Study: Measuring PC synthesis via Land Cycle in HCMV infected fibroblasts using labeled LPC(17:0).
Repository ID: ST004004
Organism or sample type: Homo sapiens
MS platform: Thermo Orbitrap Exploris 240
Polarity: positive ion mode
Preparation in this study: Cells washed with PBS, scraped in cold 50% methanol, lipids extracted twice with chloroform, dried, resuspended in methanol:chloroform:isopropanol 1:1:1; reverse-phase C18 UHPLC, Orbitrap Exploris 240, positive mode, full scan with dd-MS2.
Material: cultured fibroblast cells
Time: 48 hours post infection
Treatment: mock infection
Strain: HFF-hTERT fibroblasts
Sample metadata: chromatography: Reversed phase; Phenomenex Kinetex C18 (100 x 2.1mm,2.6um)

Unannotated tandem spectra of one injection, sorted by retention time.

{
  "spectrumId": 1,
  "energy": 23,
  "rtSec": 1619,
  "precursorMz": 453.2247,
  "masses": [58.0619, 86.0087, 119.8951, 126.0136, 328.9821, 453.2244],
  "heights": [5, 5, 5, 5, 5, 100]
}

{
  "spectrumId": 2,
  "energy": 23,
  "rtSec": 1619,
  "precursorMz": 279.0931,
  "masses": [110.9764, 139.8342, 149.0234, 279.0931],
  "heights": [4, 4, 6, 100]
}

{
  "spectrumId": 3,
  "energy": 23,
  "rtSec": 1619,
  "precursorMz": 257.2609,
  "masses": [256.2633, 257.2666],
  "heights": [1, 100]
}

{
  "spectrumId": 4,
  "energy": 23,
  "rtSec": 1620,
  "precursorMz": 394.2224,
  "masses": [70.8801, 82.0569, 83.1017, 104.9539, 109.8443, 162.8953],
  "heights": [95, 81, 75, 100, 76, 82]
}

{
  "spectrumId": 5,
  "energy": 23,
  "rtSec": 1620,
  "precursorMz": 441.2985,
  "masses": [74.9177, 109.8663, 228.9588, 228.9722, 310.3214, 348.2330, 441.2946],
  "heights": [6, 6, 11, 9, 7, 7, 100]
}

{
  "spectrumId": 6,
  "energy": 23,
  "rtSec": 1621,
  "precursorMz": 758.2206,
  "masses": [149.0450, 184.0735, 202.0891, 221.0850, 225.0437, 239.0951, 281.0511, 299.0617, 341.0192, 355.0702, 359.0283, 415.0366, 429.0885, 503.1071],
  "heights": [23, 28, 10, 22, 11, 21, 60, 100, 19, 44, 31, 50, 77, 69]
}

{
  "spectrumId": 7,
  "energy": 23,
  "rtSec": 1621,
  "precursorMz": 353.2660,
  "masses": [69.4487, 70.1184, 122.8787, 147.0134, 152.4108, 206.4379, 353.2661],
  "heights": [1, 1, 1, 1, 1, 1, 100]
}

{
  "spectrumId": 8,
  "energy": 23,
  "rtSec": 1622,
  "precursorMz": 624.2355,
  "masses": [69.0379, 88.9783, 228.9683, 440.2408],
  "heights": [65, 77, 100, 85]
}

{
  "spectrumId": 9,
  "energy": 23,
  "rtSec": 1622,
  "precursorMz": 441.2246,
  "masses": [68.9874, 75.9179, 90.0060, 123.8292, 188.8572, 228.9684, 314.8557, 441.2245],
  "heights": [1, 1, 1, 1, 1, 1, 1, 100]
}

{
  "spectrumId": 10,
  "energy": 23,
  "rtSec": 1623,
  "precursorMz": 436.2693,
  "masses": [58.9087, 106.9209, 180.9759, 202.0894, 228.9644],
  "heights": [45, 52, 50, 100, 62]
}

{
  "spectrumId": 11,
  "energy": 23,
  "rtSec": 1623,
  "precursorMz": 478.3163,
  "masses": [148.1666, 222.2768, 254.8110, 283.7557, 296.0472, 342.8920, 429.8351],
  "heights": [85, 80, 100, 84, 82, 83, 90]
}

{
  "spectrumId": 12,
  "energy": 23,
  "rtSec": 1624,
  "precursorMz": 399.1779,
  "masses": [62.0467, 67.0631, 76.0750, 108.1290, 108.8977, 116.1070, 134.1172, 202.0894, 324.2963, 381.3534, 395.1176],
  "heights": [31, 31, 33, 30, 30, 100, 65, 69, 38, 76, 35]
}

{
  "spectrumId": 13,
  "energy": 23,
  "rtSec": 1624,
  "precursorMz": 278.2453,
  "masses": [61.0437, 63.0291, 77.0410, 113.1154, 113.9498, 133.1209, 220.9398, 278.2450],
  "heights": [4, 5, 5, 5, 5, 4, 5, 100]
}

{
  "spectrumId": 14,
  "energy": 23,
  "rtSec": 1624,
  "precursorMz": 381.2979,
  "masses": [156.1567, 290.0501, 333.9303, 381.2980],
  "heights": [3, 3, 3, 100]
}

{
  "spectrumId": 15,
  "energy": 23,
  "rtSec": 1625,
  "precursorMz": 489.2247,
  "masses": [80.9478, 88.9781, 202.0892, 364.0786, 418.9958, 429.9857, 466.2913, 489.2252],
  "heights": [2, 2, 3, 2, 2, 2, 2, 100]
}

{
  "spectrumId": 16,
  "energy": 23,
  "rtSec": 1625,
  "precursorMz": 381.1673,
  "masses": [61.0463, 64.0676, 113.0385, 155.0997, 228.9616, 252.2120, 253.1596, 262.0662, 381.1670],
  "heights": [1, 1, 2, 1, 2, 1, 1, 2, 100]
}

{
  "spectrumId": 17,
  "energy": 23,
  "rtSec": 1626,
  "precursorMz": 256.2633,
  "masses": [256.2631],
  "heights": [100]
}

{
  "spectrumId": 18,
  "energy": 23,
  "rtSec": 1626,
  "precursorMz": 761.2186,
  "masses": [88.9781, 139.8384, 184.0731, 185.0769, 282.0538, 299.0612, 300.0612, 301.0591, 418.0369, 429.0906, 430.0877, 431.0885, 506.1046],
  "heights": [5, 5, 100, 5, 5, 10, 8, 6, 5, 5, 8, 5, 4]
}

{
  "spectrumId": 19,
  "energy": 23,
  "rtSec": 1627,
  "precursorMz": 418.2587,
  "masses": [88.9784, 110.8736, 166.0338, 195.0837, 267.7931, 270.9047, 305.1247, 392.3910],
  "heights": [91, 77, 93, 81, 80, 93, 95, 100]
}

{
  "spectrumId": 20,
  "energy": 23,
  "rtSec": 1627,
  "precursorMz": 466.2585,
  "masses": [70.9587, 134.1656, 167.8099, 359.2465, 431.7517, 434.0492],
  "heights": [89, 100, 83, 97, 91, 90]
}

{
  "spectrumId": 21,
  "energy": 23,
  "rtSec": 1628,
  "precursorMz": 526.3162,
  "masses": [228.9684, 272.0127, 344.0234, 359.8600, 390.0587],
  "heights": [100, 76, 79, 71, 71]
}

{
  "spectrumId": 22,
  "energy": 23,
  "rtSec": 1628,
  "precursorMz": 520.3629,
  "masses": [78.0412, 88.0945, 202.0776, 203.0818, 251.9105, 378.8415, 382.2858],
  "heights": [11, 13, 100, 12, 14, 12, 13]
}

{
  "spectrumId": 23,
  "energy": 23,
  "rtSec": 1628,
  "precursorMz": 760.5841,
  "masses": [184.0733, 281.0510, 299.0614, 300.0630, 301.0591, 355.0709, 356.0692, 417.0347, 429.0887, 430.0901, 431.0872, 504.1078, 505.1062, 760.5848],
  "heights": [100, 20, 26, 14, 20, 14, 11, 11, 10, 10, 14, 12, 18, 18]
}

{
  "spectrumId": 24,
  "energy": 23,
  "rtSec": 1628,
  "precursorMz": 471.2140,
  "masses": [75.9927, 88.9779, 228.9671, 237.1335, 405.3206, 423.1137, 471.2136],
  "heights": [4, 5, 7, 12, 7, 4, 100]
}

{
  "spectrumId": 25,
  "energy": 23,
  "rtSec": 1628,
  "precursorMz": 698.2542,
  "masses": [77.9431, 78.0822, 182.8091, 221.0836, 225.9290, 338.1190, 361.2155, 439.4683],
  "heights": [84, 95, 79, 100, 87, 87, 93, 96]
}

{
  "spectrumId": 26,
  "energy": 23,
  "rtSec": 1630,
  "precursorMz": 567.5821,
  "masses": [129.0543, 129.8360, 228.9665, 327.9233, 491.9927, 495.1145],
  "heights": [47, 52, 100, 50, 51, 53]
}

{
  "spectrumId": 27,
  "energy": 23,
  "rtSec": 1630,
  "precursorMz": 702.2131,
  "masses": [93.9633, 172.0828, 182.0372, 228.9557, 639.5478],
  "heights": [84, 97, 100, 82, 97]
}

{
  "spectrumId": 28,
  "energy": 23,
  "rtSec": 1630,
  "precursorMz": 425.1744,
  "masses": [66.0099, 84.0978, 95.0857, 361.2420, 368.9591, 401.0155, 425.1748],
  "heights": [7, 6, 9, 7, 8, 7, 100]
}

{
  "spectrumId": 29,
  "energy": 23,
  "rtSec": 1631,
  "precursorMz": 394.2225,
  "masses": [189.0967, 209.9595, 228.9653],
  "heights": [85, 81, 100]
}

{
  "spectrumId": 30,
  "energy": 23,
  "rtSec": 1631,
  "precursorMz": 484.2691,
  "masses": [56.0052, 60.9871, 83.0188, 228.9644, 234.2135, 330.7867, 428.2879, 467.3597, 484.2749],
  "heights": [6, 6, 7, 7, 7, 6, 20, 8, 100]
}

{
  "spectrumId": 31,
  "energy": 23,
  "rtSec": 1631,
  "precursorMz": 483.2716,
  "masses": [56.0153, 56.0245, 56.0845, 65.0397, 186.2084, 202.0393, 204.9575, 227.9504, 228.9695, 285.2381, 371.2229, 427.2840, 427.3176, 483.2715],
  "heights": [2, 2, 2, 2, 2, 2, 3, 2, 3, 3, 6, 23, 4, 100]
}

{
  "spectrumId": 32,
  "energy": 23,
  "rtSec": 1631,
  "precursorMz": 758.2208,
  "masses": [167.0553, 184.0733, 221.0849, 225.0433, 228.9680, 239.0949, 281.0510, 299.0617, 341.0181, 355.0703, 359.0279, 415.0368, 429.0886, 503.1064],
  "heights": [9, 27, 20, 11, 12, 17, 56, 100, 10, 47, 29, 46, 61, 59]
}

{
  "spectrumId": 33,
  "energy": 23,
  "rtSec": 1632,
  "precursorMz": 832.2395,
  "masses": [221.0846, 228.9679, 239.0948, 281.0516, 299.0616, 305.8232, 309.1971, 342.6725, 355.0694, 359.0283, 415.0367, 429.0886, 503.1046, 636.7330],
  "heights": [20, 8, 14, 11, 34, 5, 5, 6, 100, 15, 15, 12, 11, 7]
}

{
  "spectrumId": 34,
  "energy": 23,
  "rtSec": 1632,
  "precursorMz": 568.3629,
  "masses": [64.0257, 81.8934, 202.0893, 226.8666, 239.8230],
  "heights": [53, 66, 100, 68, 62]
}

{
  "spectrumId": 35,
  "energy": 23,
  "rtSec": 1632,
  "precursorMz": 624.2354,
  "masses": [86.6782, 93.3988, 113.6431, 127.3581, 129.2337, 153.3322, 264.0569, 325.5017],
  "heights": [84, 82, 83, 100, 92, 92, 83, 96]
}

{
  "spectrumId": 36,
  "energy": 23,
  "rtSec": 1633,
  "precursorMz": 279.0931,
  "masses": [81.0560, 149.0234, 167.0335, 196.9317, 279.0931],
  "heights": [4, 14, 5, 3, 100]
}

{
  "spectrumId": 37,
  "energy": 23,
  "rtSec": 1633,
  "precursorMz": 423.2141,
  "masses": [55.0662, 90.8712, 110.0671, 118.9494, 122.9945, 165.0911, 167.9001, 193.0414, 423.2138],
  "heights": [1, 1, 1, 1, 2, 2, 1, 1, 100]
}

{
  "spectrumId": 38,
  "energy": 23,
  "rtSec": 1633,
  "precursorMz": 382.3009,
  "masses": [53.0577, 65.0148, 149.8203, 151.9468, 214.8131, 228.9651, 339.2677, 374.1657, 382.3011],
  "heights": [4, 3, 4, 3, 3, 5, 3, 4, 100]
}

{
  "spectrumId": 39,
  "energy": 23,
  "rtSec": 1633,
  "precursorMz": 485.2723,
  "masses": [52.9342, 62.0512, 103.1341, 121.9085, 176.0753, 179.8441, 182.8345, 183.1525, 202.0658, 416.3209, 436.4031, 467.2195, 485.2737],
  "heights": [56, 68, 58, 57, 67, 54, 59, 54, 91, 50, 57, 78, 100]
}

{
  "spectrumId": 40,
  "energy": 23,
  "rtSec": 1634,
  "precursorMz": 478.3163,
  "masses": [59.2778, 77.4534, 88.6301, 90.5317, 93.6436, 93.9410, 104.1944, 104.1994, 105.5374, 119.6545, 129.1829, 159.7481, 233.4678, 263.8392],
  "heights": [92, 100, 87, 100, 87, 91, 81, 83, 90, 84, 88, 91, 100, 91]
}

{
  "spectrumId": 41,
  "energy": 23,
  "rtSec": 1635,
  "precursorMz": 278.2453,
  "masses": [88.0662, 103.1360, 116.0305, 142.9722, 178.0195, 182.0978, 228.9673, 278.2454],
  "heights": [14, 18, 14, 13, 15, 16, 19, 100]
}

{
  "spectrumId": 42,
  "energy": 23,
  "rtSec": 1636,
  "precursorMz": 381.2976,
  "masses": [92.9339, 176.0031, 196.9699, 381.2975],
  "heights": [1, 1, 1, 100]
}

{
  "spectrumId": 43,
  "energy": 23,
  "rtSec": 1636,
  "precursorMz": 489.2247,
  "masses": [80.9480, 88.9780, 112.0219, 168.9483, 201.8642, 204.1965, 228.9624, 232.1738, 377.1880, 433.2508, 462.9832, 489.2255],
  "heights": [2, 2, 2, 2, 1, 1, 2, 1, 4, 6, 1, 100]
}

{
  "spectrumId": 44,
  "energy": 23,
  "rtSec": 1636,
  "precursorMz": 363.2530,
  "masses": [65.0858, 70.0883, 85.0312, 122.0330, 140.1714, 172.8168, 198.1451, 201.2264, 332.1535],
  "heights": [74, 100, 79, 85, 95, 93, 78, 81, 88]
}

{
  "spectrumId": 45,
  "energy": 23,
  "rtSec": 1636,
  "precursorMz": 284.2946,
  "masses": [284.2944],
  "heights": [100]
}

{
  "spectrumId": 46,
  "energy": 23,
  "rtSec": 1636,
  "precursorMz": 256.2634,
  "masses": [256.2631],
  "heights": [100]
}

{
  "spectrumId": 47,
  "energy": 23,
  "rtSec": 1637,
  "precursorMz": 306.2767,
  "masses": [68.0810, 99.9035, 123.8714, 158.1629, 228.9629, 261.9904, 306.2767],
  "heights": [4, 4, 3, 3, 4, 3, 100]
}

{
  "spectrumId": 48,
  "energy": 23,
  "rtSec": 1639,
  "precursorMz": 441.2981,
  "masses": [87.8719, 109.8931, 127.1215, 228.9678, 366.0266, 408.0870, 441.2968],
  "heights": [7, 6, 7, 10, 7, 6, 100]
}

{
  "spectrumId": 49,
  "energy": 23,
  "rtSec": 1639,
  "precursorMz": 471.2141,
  "masses": [62.9045, 67.0649, 228.9663, 237.1330, 327.8510, 405.3215, 471.2138],
  "heights": [4, 4, 5, 5, 4, 6, 100]
}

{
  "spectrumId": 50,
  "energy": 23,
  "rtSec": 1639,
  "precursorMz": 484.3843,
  "masses": [89.0597, 104.0874, 133.0862, 206.8674],
  "heights": [100, 95, 85, 70]
}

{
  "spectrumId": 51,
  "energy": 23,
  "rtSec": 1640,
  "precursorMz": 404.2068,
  "masses": [116.8493, 202.0893, 228.9697, 232.8693],
  "heights": [64, 100, 83, 51]
}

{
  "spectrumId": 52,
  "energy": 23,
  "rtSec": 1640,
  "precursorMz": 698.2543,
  "masses": [99.9078, 230.1601, 295.1027, 359.0299, 574.0132],
  "heights": [52, 52, 100, 58, 61]
}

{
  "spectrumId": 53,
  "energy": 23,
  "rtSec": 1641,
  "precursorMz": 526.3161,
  "masses": [56.8441, 61.8193, 77.5569, 88.4898, 94.7318, 107.5749, 139.7946, 154.4743, 172.3380, 202.0893, 222.8717, 251.6168, 311.5710, 327.2010],
  "heights": [53, 59, 60, 51, 53, 51, 54, 55, 51, 100, 55, 55, 53, 56]
}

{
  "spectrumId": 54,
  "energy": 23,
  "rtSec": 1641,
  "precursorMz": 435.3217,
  "masses": [86.0399, 188.0973, 226.0208, 343.2154],
  "heights": [85, 98, 92, 100]
}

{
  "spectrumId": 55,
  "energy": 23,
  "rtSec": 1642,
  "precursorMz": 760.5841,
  "masses": [184.0733, 221.0847, 281.0512, 299.0613, 300.0627, 301.0589, 357.0681, 361.0275, 417.0349, 429.0890, 431.0863, 503.1083, 505.1035, 760.5817],
  "heights": [100, 11, 14, 38, 16, 16, 12, 14, 19, 14, 26, 10, 21, 23]
}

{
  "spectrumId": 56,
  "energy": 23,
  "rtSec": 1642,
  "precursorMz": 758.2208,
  "masses": [149.0454, 184.0739, 221.0840, 225.0431, 228.9664, 239.0954, 281.0511, 295.1046, 299.0620, 355.0699, 359.0288, 415.0378, 429.0891, 503.1078],
  "heights": [13, 15, 19, 8, 8, 16, 44, 8, 100, 47, 31, 44, 57, 59]
}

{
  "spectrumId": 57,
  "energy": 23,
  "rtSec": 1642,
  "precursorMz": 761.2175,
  "masses": [130.1650, 164.8848, 184.0734, 228.9648, 258.7785, 299.0620, 300.0632, 301.0587, 360.0280, 416.0360, 432.0878, 506.1065],
  "heights": [4, 4, 100, 8, 5, 16, 4, 5, 7, 5, 5, 5]
}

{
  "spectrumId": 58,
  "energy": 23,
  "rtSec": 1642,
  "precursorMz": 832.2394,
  "masses": [153.8765, 202.0780, 221.0842, 238.0711, 239.0947, 281.0522, 299.0617, 355.0696, 400.9817, 401.9800, 415.0363, 429.0895, 742.6995, 745.4730],
  "heights": [6, 49, 12, 6, 9, 14, 20, 100, 7, 6, 12, 10, 6, 8]
}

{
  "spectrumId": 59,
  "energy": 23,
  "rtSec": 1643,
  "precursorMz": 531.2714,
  "masses": [71.0091, 85.0241, 174.1112, 242.2825, 322.6998, 415.4555, 484.2514, 499.9055, 531.2718],
  "heights": [5, 5, 4, 5, 4, 4, 4, 5, 100]
}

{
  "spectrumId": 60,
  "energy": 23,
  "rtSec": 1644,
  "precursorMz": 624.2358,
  "masses": [69.0066, 121.0127, 150.0065, 182.8655, 188.8806, 205.2226, 275.7622, 562.0663],
  "heights": [85, 89, 98, 87, 89, 93, 100, 95]
}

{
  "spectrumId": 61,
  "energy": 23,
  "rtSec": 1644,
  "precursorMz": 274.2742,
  "masses": [65.9349, 66.6533, 68.8724, 85.3729, 94.2542, 97.6549, 104.2492, 166.0779, 236.5516, 245.6266, 274.2738],
  "heights": [3, 2, 3, 2, 2, 2, 3, 3, 3, 2, 100]
}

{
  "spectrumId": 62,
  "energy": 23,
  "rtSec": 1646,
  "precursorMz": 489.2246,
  "masses": [88.9783, 118.8476, 377.1886, 433.2489, 489.2253],
  "heights": [2, 1, 6, 9, 100]
}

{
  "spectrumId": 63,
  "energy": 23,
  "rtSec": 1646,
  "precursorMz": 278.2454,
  "masses": [76.8829, 88.0549, 121.9383, 150.8827, 174.8914, 179.9097, 200.2503, 209.8248, 278.2451],
  "heights": [16, 18, 20, 21, 20, 17, 18, 18, 100]
}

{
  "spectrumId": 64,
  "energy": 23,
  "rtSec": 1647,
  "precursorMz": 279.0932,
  "masses": [71.0854, 149.0233, 167.0343, 279.0931],
  "heights": [5, 77, 12, 100]
}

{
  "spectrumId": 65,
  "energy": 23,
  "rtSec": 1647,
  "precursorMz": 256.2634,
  "masses": [256.2631],
  "heights": [100]
}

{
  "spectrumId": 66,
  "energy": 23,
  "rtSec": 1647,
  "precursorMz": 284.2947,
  "masses": [284.2945],
  "heights": [100]
}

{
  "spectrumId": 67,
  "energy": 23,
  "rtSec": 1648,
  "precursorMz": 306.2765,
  "masses": [158.8819, 202.0892, 229.8756, 276.7683, 306.2764],
  "heights": [11, 22, 12, 14, 100]
}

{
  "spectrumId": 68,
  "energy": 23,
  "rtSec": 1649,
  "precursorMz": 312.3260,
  "masses": [61.9862, 74.9255, 156.1225, 232.8228, 312.3259],
  "heights": [1, 1, 1, 1, 100]
}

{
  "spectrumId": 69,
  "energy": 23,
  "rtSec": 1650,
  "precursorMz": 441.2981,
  "masses": [104.0138, 220.9457, 243.2601, 246.0432, 261.2871, 441.2966],
  "heights": [4, 4, 4, 4, 5, 100]
}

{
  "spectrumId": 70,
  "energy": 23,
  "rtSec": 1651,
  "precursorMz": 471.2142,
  "masses": [52.8992, 64.9900, 185.1650, 228.9679, 237.1336, 239.0663, 345.3199, 354.9241, 394.2604, 466.0037, 471.2141],
  "heights": [5, 4, 4, 9, 8, 4, 4, 4, 4, 5, 100]
}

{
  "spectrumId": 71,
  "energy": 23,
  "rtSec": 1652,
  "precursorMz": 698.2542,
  "masses": [86.9717, 138.9615, 146.8704, 163.0845, 164.0923, 187.9191, 221.0836, 295.1039, 427.7208, 448.7693, 561.5209],
  "heights": [43, 43, 44, 41, 40, 41, 52, 100, 46, 49, 48]
}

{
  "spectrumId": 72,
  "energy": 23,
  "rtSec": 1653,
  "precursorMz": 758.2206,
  "masses": [149.0450, 184.0735, 221.0845, 225.0432, 239.0951, 281.0506, 299.0615, 341.0181, 355.0697, 359.0289, 369.1234, 415.0359, 429.0886, 503.1075],
  "heights": [16, 24, 17, 16, 13, 45, 100, 17, 36, 34, 8, 39, 67, 58]
}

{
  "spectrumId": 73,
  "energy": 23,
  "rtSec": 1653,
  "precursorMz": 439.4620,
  "masses": [50.0263, 152.1502, 152.8963, 155.8790, 183.9157, 228.9679, 352.7419],
  "heights": [43, 40, 44, 40, 43, 100, 44]
}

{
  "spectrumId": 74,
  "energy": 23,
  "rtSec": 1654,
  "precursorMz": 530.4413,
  "masses": [129.8387, 228.9676, 394.7955, 485.0318, 521.6644],
  "heights": [43, 100, 43, 42, 48]
}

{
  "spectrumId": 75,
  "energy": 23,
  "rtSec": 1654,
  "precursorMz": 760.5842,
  "masses": [184.0734, 281.0515, 282.0516, 299.0619, 300.0630, 301.0599, 355.0698, 357.0686, 417.0347, 429.0899, 430.0913, 431.0864, 505.1056, 760.5861],
  "heights": [100, 17, 14, 35, 18, 19, 13, 13, 13, 13, 14, 22, 18, 24]
}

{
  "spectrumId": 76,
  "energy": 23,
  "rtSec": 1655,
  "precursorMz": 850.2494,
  "masses": [202.0891, 202.7865, 228.9644, 268.0110, 355.0699, 371.1011, 429.0883, 439.5126, 539.0497, 566.2159, 720.0513, 782.5649, 785.4072, 834.5089],
  "heights": [30, 20, 28, 20, 100, 47, 47, 20, 23, 27, 26, 24, 20, 24]
}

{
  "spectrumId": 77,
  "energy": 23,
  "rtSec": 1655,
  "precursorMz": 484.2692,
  "masses": [52.0389, 110.1404, 162.1739, 195.8687, 199.0813, 202.0892, 301.1587, 484.2746],
  "heights": [7, 8, 8, 9, 8, 14, 7, 100]
}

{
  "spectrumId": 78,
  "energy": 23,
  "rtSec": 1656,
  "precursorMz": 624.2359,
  "masses": [109.0015, 121.1549, 279.9869, 346.0761, 485.3069, 505.8623, 569.5128],
  "heights": [100, 83, 85, 84, 86, 88, 95]
}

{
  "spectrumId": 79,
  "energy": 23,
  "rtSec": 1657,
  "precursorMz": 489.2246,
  "masses": [202.0893, 377.1876, 433.2499, 489.2253],
  "heights": [2, 50, 57, 100]
}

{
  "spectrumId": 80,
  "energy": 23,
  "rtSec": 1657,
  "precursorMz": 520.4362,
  "masses": [58.9554, 71.0875, 83.1158, 134.9618, 155.9566, 178.0150, 203.9503, 360.8278],
  "heights": [68, 68, 75, 72, 69, 78, 100, 83]
}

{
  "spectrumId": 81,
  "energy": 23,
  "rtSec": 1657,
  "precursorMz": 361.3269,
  "masses": [76.8972, 202.0778, 203.0819, 266.2391, 361.3271],
  "heights": [8, 52, 9, 10, 100]
}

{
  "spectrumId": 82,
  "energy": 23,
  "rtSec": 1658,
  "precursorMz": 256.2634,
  "masses": [256.2633],
  "heights": [100]
}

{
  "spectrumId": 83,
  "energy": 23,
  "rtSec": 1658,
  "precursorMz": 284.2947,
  "masses": [202.0783, 284.2947],
  "heights": [1, 100]
}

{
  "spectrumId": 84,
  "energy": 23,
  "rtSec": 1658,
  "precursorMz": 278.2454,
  "masses": [106.1150, 118.8353, 138.0587, 181.7882, 202.0778, 253.7584, 278.2459],
  "heights": [22, 20, 24, 22, 100, 21, 96]
}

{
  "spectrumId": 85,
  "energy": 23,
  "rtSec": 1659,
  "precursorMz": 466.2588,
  "masses": [99.9889, 202.0780, 203.0814, 286.7554, 386.1079],
  "heights": [17, 100, 24, 24, 18]
}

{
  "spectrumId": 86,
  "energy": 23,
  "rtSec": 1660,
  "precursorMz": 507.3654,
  "masses": [104.1218, 202.0779, 214.1925, 228.9589, 228.9722, 263.2086, 496.9408, 507.3656],
  "heights": [2, 13, 2, 4, 4, 2, 3, 100]
}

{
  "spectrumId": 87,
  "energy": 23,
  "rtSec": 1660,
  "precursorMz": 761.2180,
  "masses": [184.0735, 185.0777, 202.0781, 203.0820, 228.9697, 299.0626, 300.0635, 301.0597, 361.0281, 417.0381, 429.0885, 432.0855, 499.3854, 506.1048],
  "heights": [100, 5, 19, 6, 6, 9, 6, 8, 4, 6, 5, 6, 4, 8]
}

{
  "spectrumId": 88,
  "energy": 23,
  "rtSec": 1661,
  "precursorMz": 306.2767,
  "masses": [103.1361, 163.8574, 195.9432, 228.8706, 229.0476, 306.2762],
  "heights": [14, 14, 14, 14, 18, 100]
}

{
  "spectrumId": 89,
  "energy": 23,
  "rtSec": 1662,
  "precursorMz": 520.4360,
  "masses": [126.0644, 162.0706, 273.9339, 357.7189],
  "heights": [100, 96, 96, 95]
}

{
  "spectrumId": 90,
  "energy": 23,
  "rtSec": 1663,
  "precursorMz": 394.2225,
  "masses": [52.0756, 58.9992, 122.8402, 135.0211, 162.8459, 164.9564, 202.0893, 204.1749, 213.1112, 213.1240, 221.9313, 243.8050, 249.2936, 318.8740],
  "heights": [68, 68, 67, 68, 68, 66, 100, 74, 62, 60, 55, 58, 62, 67]
}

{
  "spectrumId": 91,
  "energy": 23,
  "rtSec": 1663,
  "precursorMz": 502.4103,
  "masses": [73.0469, 133.8933, 149.0445, 150.1911, 172.8595, 202.8263, 228.9623, 241.1635, 275.7333, 281.0507, 299.0612, 322.7914, 415.0374],
  "heights": [24, 22, 33, 23, 20, 24, 32, 21, 22, 52, 100, 26, 92]
}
